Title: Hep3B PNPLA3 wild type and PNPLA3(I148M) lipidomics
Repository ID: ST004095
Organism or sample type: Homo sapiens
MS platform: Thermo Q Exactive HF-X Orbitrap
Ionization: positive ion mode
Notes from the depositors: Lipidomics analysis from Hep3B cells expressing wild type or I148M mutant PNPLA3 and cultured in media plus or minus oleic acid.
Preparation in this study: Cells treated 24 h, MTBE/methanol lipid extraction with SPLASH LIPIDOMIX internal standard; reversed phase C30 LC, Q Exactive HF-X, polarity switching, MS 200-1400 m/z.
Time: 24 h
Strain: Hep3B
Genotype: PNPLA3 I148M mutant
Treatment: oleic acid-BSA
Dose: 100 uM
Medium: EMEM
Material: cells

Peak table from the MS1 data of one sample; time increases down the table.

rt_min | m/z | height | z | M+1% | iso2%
11.59 | 1501.102 | 3.5e6 | 1 | 52 | 21
11.59 | 656.524 | 2.7e6 | 1 | 43 | -
11.59 | 770.570 | 2.7e6 | 1 | 53 | -
11.59 | 736.658 | 1.5e6 | - | - | -
11.59 | 1458.052 | 1.1e6 | - | - | -
11.59 | 1533.104 | 1.1e6 | - | - | -
11.59 | 865.576 | 1.0e6 | - | - | -
11.59 | 748.492 | 9.1e5 | - | - | -
11.59 | 1579.078 | 8.8e5 | - | - | -
11.59 | 802.562 | 7.6e5 | - | - | -
11.59 | 1563.087 | 7.1e5 | - | - | -
11.60 | 816.591 | 4.3e6 | 1 | 45 | -
11.60 | 1597.124 | 1.1e6 | - | - | -
11.60 | 703.656 | 7.5e5 | - | - | -
11.60 | 1570.096 | 6.6e5 | 1 | 123 | -
11.62 | 765.524 | 2.1e6 | - | - | -
11.62 | 846.601 | 1.4e6 | 1 | 60 | -
11.62 | 705.526 | 6.0e5 | - | - | -
11.63 | 820.585 | 5.1e6 | 1 | 58 | -
11.63 | 770.509 | 1.3e6 | - | - | -
11.63 | 762.487 | 6.4e5 | - | - | -
11.65 | 653.550 | 2.1e6 | 1 | 50 | -
11.65 | 728.523 | 1.6e6 | - | - | -
11.65 | 745.656 | 9.5e5 | - | - | -
11.66 | 796.524 | 1.4e6 | - | - | -
11.66 | 860.541 | 1.3e6 | - | - | -
11.69 | 804.553 | 5.2e6 | 1 | 61 | -
11.69 | 818.566 | 8.9e5 | - | - | -
11.69 | 615.487 | 8.1e5 | - | - | -
11.69 | 659.512 | 6.6e5 | - | - | -
11.70 | 690.543 | 2.3e6 | - | - | -
11.70 | 615.535 | 9.2e5 | - | - | -
11.70 | 892.590 | 8.3e5 | - | - | -
11.70 | 718.646 | 7.5e5 | - | - | -
11.72 | 759.700 | 3.6e6 | - | - | -
11.72 | 1511.175 | 3.2e6 | 1 | 86 | 40
11.72 | 214.359 | 2.2e6 | - | - | -
11.72 | 760.715 | 1.5e6 | - | - | -
11.72 | 1565.143 | 9.6e5 | - | - | -
11.72 | 703.541 | 7.3e5 | - | - | -
11.73 | 1537.193 | 3.9e6 | 1 | 84 | 49
11.73 | 777.602 | 3.0e6 | - | - | -
11.73 | 1473.160 | 1.7e6 | 1 | 77 | 51
11.73 | 1509.230 | 1.3e6 | - | - | -
11.73 | 1505.134 | 1.3e6 | - | - | -
11.73 | 1478.116 | 1.1e6 | - | - | -
11.75 | 1506.221 | 6.2e6 | 1 | 85 | -
11.75 | 1485.161 | 1.8e6 | 1 | 66 | -
11.75 | 826.559 | 1.8e6 | - | - | -
11.75 | 764.601 | 7.8e5 | - | - | -
11.76 | 1499.175 | 4.2e6 | 1 | 96 | 35
11.76 | 751.599 | 1.9e6 | - | - | -
11.76 | 1531.150 | 1.6e6 | 1 | 68 | 48
11.76 | 691.547 | 1.2e6 | - | - | -
11.76 | 768.588 | 6.6e5 | - | - | -
11.76 | 1507.134 | 6.4e5 | - | - | -
11.78 | 797.651 | 1.9e6 | 1 | 46 | -
11.78 | 1504.132 | 1.7e6 | - | - | -
11.78 | 753.988 | 1.2e6 | - | - | -
11.78 | 1562.193 | 7.4e5 | - | - | -
11.78 | 678.506 | 7.4e5 | - | - | -
11.79 | 757.625 | 2.8e6 | - | - | -
11.81 | 791.576 | 3.3e6 | - | - | -
11.81 | 860.616 | 3.0e6 | - | - | -
11.81 | 784.518 | 2.2e6 | - | - | -
11.81 | 1496.147 | 1.7e6 | - | - | -
11.81 | 753.739 | 1.5e6 | - | - | -
11.81 | 682.539 | 1.1e6 | - | - | -
11.81 | 827.562 | 1.0e6 | - | - | -
11.81 | 843.582 | 9.8e5 | - | - | -
11.81 | 761.083 | 7.2e5 | - | - | -
11.81 | 759.614 | 6.5e5 | - | - | -
11.82 | 753.676 | 7.1e6 | - | - | -
11.82 | 1052.709 | 4.8e6 | 1 | 52 | 18
11.82 | 754.696 | 2.8e6 | - | - | -
11.82 | 1508.230 | 2.4e6 | - | - | -
11.82 | 1530.149 | 1.6e6 | - | - | -
11.82 | 740.640 | 1.2e6 | - | - | -
11.82 | 753.234 | 1.0e6 | - | - | -
11.82 | 1561.189 | 9.1e5 | - | - | -
11.82 | 1554.143 | 8.0e5 | - | - | -
11.82 | 757.557 | 7.1e5 | - | - | -
11.82 | 606.509 | 6.9e5 | - | - | -
11.82 | 520.508 | 6.8e5 | - | - | -
11.84 | 1492.129 | 1.2e6 | 1 | 82 | -
11.84 | 744.607 | 5.9e5 | - | - | -
11.85 | 1488.098 | 1.4e6 | - | - | -
11.85 | 1564.215 | 7.2e5 | - | - | -
11.86 | 1495.144 | 1.8e6 | - | - | -
11.86 | 570.547 | 1.5e6 | - | - | -
11.86 | 341.305 | 1.1e6 | - | - | -
11.86 | 571.550 | 9.3e5 | - | - | -
11.88 | 856.581 | 8.3e5 | - | - | -
11.89 | 861.620 | 1.7e6 | - | - | -
11.89 | 743.605 | 1.5e6 | - | - | -
11.89 | 710.560 | 1.3e6 | - | - | -
11.89 | 1489.104 | 1.1e6 | - | - | -
11.89 | 868.588 | 9.6e5 | 1 | 76 | -
11.89 | 844.584 | 8.1e5 | - | - | -
11.91 | 601.519 | 3.7e6 | - | - | -
11.91 | 820.610 | 2.7e6 | 1 | 58 | -
11.91 | 830.567 | 1.7e6 | 1 | 60 | -
11.91 | 1577.135 | 1.1e6 | - | - | -
11.91 | 1509.074 | 9.9e5 | - | - | -
11.91 | 1525.193 | 9.6e5 | 1 | 98 | -
11.91 | 655.565 | 8.3e5 | - | - | -
11.91 | 1556.167 | 8.0e5 | 1 | 96 | -
11.91 | 302.789 | 7.7e5 | - | - | -
11.91 | 1524.097 | 6.5e5 | - | - | -
11.92 | 626.522 | 2.4e6 | - | - | -
11.92 | 367.320 | 1.9e6 | - | - | -
11.92 | 563.503 | 1.7e6 | - | - | -
11.92 | 1520.152 | 1.6e6 | - | - | -
11.92 | 702.536 | 1.6e6 | - | - | -
11.92 | 1553.132 | 1.1e6 | - | - | -
11.92 | 932.621 | 9.6e5 | - | - | -
11.92 | 803.578 | 8.8e5 | - | - | -
11.92 | 591.534 | 8.1e5 | - | - | -
11.92 | 814.612 | 7.2e5 | - | - | -
11.92 | 1511.086 | 7.0e5 | - | - | -
11.94 | 339.289 | 2.5e6 | - | - | -
11.94 | 1514.113 | 1.7e6 | 1 | 86 | -
11.94 | 1532.064 | 1.4e6 | 1 | 51 | -
11.94 | 1550.116 | 1.3e6 | 1 | 101 | -
11.94 | 894.607 | 6.9e5 | - | - | -
11.95 | 818.569 | 4.0e6 | 1 | 61 | -
11.95 | 1534.083 | 1.8e6 | - | - | -
11.95 | 1512.096 | 1.2e6 | 1 | 83 | -
11.95 | 1576.131 | 9.3e5 | - | - | -
11.95 | 1558.085 | 8.6e5 | - | - | -
11.97 | 625.519 | 4.2e6 | - | - | -
11.97 | 1519.148 | 2.0e6 | - | - | -
11.97 | 911.562 | 1.9e6 | 1 | 54 | -
11.97 | 772.502 | 1.4e6 | - | - | -
11.97 | 1657.120 | 1.4e6 | 1 | 52 | 41
11.97 | 600.468 | 1.2e6 | - | - | -
11.97 | 685.204 | 7.9e5 | - | - | -
11.97 | 674.510 | 6.8e5 | - | - | -
11.97 | 738.646 | 5.8e5 | - | - | -
11.98 | 766.574 | 8.5e6 | 1 | 53 | -
11.98 | 1521.158 | 1.9e6 | - | - | -
11.98 | 930.606 | 1.7e6 | 1 | 78 | -
11.98 | 651.534 | 1.4e6 | 1 | 67 | -
11.98 | 653.549 | 1.4e6 | 1 | 62 | -
11.98 | 807.637 | 1.0e6 | - | - | -
11.98 | 615.487 | 8.7e5 | - | - | -
11.99 | 1535.088 | 1.5e6 | - | - | -
11.99 | 1560.099 | 1.3e6 | 1 | 67 | -
11.99 | 1578.144 | 9.3e5 | 1 | 101 | 71
11.99 | 876.801 | 7.4e5 | - | - | -
11.99 | 1544.153 | 6.4e5 | - | - | -
11.99 | 665.460 | 6.1e5 | - | - | -
11.99 | 311.258 | 5.9e5 | - | - | -
11.99 | 452.394 | 5.8e5 | - | - | -
12.01 | 790.536 | 4.2e6 | 1 | 40 | -
12.01 | 833.586 | 3.5e6 | - | - | -
12.01 | 1536.097 | 2.3e6 | 1 | 78 | 77
12.01 | 1565.130 | 8.1e5 | - | - | -
12.02 | 1522.165 | 1.2e6 | - | - | -
12.02 | 810.531 | 1.2e6 | - | - | -
12.02 | 824.606 | 1.2e6 | - | - | -
12.02 | 628.499 | 9.1e5 | - | - | -
12.02 | 632.525 | 7.6e5 | - | - | -
12.04 | 627.534 | 6.0e6 | 1 | 48 | -
12.04 | 589.519 | 2.9e6 | 1 | 45 | -
12.04 | 658.509 | 1.6e6 | 1 | 39 | -
12.04 | 1498.082 | 1.3e6 | 1 | 95 | 67
12.04 | 540.447 | 1.1e6 | - | - | -
12.04 | 766.346 | 8.9e5 | - | - | -
12.04 | 778.900 | 8.9e5 | - | - | -
12.04 | 1502.112 | 7.9e5 | 1 | 63 | -
12.04 | 695.645 | 6.9e5 | - | - | -
12.04 | 810.548 | 6.1e5 | - | - | -
12.05 | 832.583 | 6.3e6 | - | - | -
12.05 | 793.593 | 5.5e6 | - | - | -
12.05 | 752.521 | 1.2e6 | - | - | -
12.05 | 850.558 | 7.9e5 | - | - | -
12.05 | 804.590 | 7.3e5 | - | - | -
12.05 | 848.555 | 6.5e5 | - | - | -
12.07 | 692.558 | 5.0e6 | 1 | 50 | -
12.07 | 684.203 | 1.3e6 | - | - | -
12.07 | 655.565 | 8.3e5 | - | - | -
12.07 | 1522.081 | 8.2e5 | 1 | 84 | -
12.07 | 1370.095 | 6.7e5 | 1 | 73 | -
12.08 | 822.600 | 5.6e6 | 1 | 58 | -
12.08 | 713.655 | 3.0e6 | 1 | 55 | 16
12.08 | 1306.064 | 1.1e6 | 1 | 82 | -
12.08 | 1332.078 | 1.1e6 | 1 | 78 | -
12.08 | 282.279 | 1.1e6 | - | - | -
12.08 | 668.617 | 1.1e6 | - | - | -
12.08 | 644.494 | 1.0e6 | - | - | -
12.08 | 1344.078 | 7.7e5 | - | - | -
12.08 | 1528.120 | 6.0e5 | - | - | -
12.08 | 639.534 | 5.9e5 | - | - | -
12.10 | 716.558 | 6.2e6 | 1 | 43 | -
12.10 | 214.362 | 1.2e6 | - | - | -
12.10 | 1313.106 | 1.0e6 | 1 | 97 | -
12.10 | 1635.526 | 8.5e5 | 1 | 144 | 60
12.10 | 688.520 | 8.3e5 | - | - | -
12.10 | 490.498 | 6.8e5 | - | - | -
